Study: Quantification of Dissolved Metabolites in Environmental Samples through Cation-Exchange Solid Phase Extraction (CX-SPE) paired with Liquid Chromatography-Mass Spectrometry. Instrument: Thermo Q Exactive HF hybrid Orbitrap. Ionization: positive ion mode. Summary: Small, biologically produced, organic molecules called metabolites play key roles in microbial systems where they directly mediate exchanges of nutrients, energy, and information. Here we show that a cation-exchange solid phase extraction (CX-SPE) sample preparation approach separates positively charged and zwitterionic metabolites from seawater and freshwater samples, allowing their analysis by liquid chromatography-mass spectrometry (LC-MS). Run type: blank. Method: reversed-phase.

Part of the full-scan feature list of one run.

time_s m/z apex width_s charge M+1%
431 218.154 1.5e5 4 - -
431 243.102 1.5e5 5 - -
431 211.573 1.3e5 3 - -
431 312.123 7.6e4 4 - -
431 178.123 1.4e5 3 - -
431 221.117 1.4e5 5 - -
431 278.118 7.9e4 3 - -
431 203.107 4.3e5 4 1 17
432 221.154 3.4e5 3 1 15
432 269.117 1.4e5 3 - -
432 201.560 9.2e4 4 - -
432 188.543 1.3e5 3 - -
432 260.128 1.1e5 4 - -
432 188.563 4.2e5 9 - -
432 380.186 8.3e4 3 - -
433 275.164 1.3e5 4 - -
433 211.079 3.2e5 6 1 13
433 336.160 2.2e5 9 1 25
433 190.123 1.8e5 3 - -
433 153.128 1.1e5 4 - -
433 228.105 1.0e5 7 - -
433 256.137 9.7e4 3 - -
433 296.117 7.6e4 2 - -
433 212.165 2.4e5 3 - -
433 217.144 2.4e5 3 - -
433 169.075 1.5e5 2 - -
433 337.144 1.3e5 3 - -
433 199.133 1.1e5 3 - -
433 306.080 8.5e4 3 - -
434 230.175 2.0e5 3 - -
434 189.589 1.2e5 3 - -
434 405.116 5.2e5 3 1 25
434 502.100 9.9e4 3 - -
434 543.127 8.7e4 3 - -
434 244.170 2.7e5 4 1 14
434 194.552 2.0e5 3 - -
434 124.041 1.2e5 6 - -
435 193.086 1.6e5 3 - -
435 198.565 1.4e5 4 - -
435 260.165 9.0e4 6 - -
435 518.095 3.6e5 2 1 27
435 461.103 1.6e5 2 1 30
435 260.113 1.2e5 67 - -
435 237.089 8.3e4 3 - -
435 271.079 1.2e5 3 - -
435 199.566 1.1e5 54 - -
435 261.185 1.0e5 3 - -
436 204.139 1.3e5 4 - -
436 221.081 8.3e4 4 - -
436 364.191 1.6e5 9 1 28
437 235.115 3.4e5 5 1 16
437 277.180 2.4e5 3 1 22
437 186.556 1.9e5 6 2 20
437 207.084 4.1e5 3 1 13
437 188.563 3.5e5 2 - -
437 225.094 2.6e5 3 1 16
437 217.086 1.8e5 3 - -
437 322.238 9.3e4 3 - -
437 106.029 8.6e4 47 - -
438 210.092 3.8e5 3 1 14
438 319.154 2.1e5 3 1 19
439 237.095 1.0e5 3 - -
439 210.050 8.2e4 2 - -
439 281.081 2.2e5 3 1 19
439 299.092 1.1e5 7 - -
440 188.563 3.8e5 2 - -
440 239.016 3.5e5 3 1 17
440 316.191 7.6e4 4 - -
440 320.132 1.4e5 3 1 27
440 223.064 1.3e5 3 - -
440 348.163 1.0e5 3 - -
441 139.112 9.7e4 4 - -
441 227.107 2.5e5 5 1 17
441 244.134 1.1e5 6 - -
441 272.165 7.8e4 3 - -
441 312.196 1.5e5 10 1 25
441 267.069 1.4e5 3 - -
441 220.079 1.2e5 51 - -
441 320.165 1.2e5 14 - -
442 177.091 4.3e5 4 1 12
442 161.096 9.1e4 11 - -
442 124.041 1.1e5 5 - -
442 201.091 8.4e4 11 - -
442 232.170 1.2e5 3 - -
443 229.086 2.7e5 8 - -
443 215.557 4.1e5 3 2 23
443 262.144 7.8e4 4 - -
443 183.062 7.8e4 2 - -
443 389.081 7.6e4 3 - -
443 376.155 1.5e5 3 1 34
443 290.175 1.4e5 3 - -
443 207.102 2.5e5 6 1 14
443 227.074 1.6e5 3 - -
443 261.185 9.7e4 5 - -
443 184.568 8.6e4 3 - -
444 191.107 3.9e5 4 1 15
445 247.097 1.0e5 6 - -
446 168.010 8.0e4 166 - -
446 263.074 9.4e4 3 - -
447 249.185 2.9e5 3 1 17
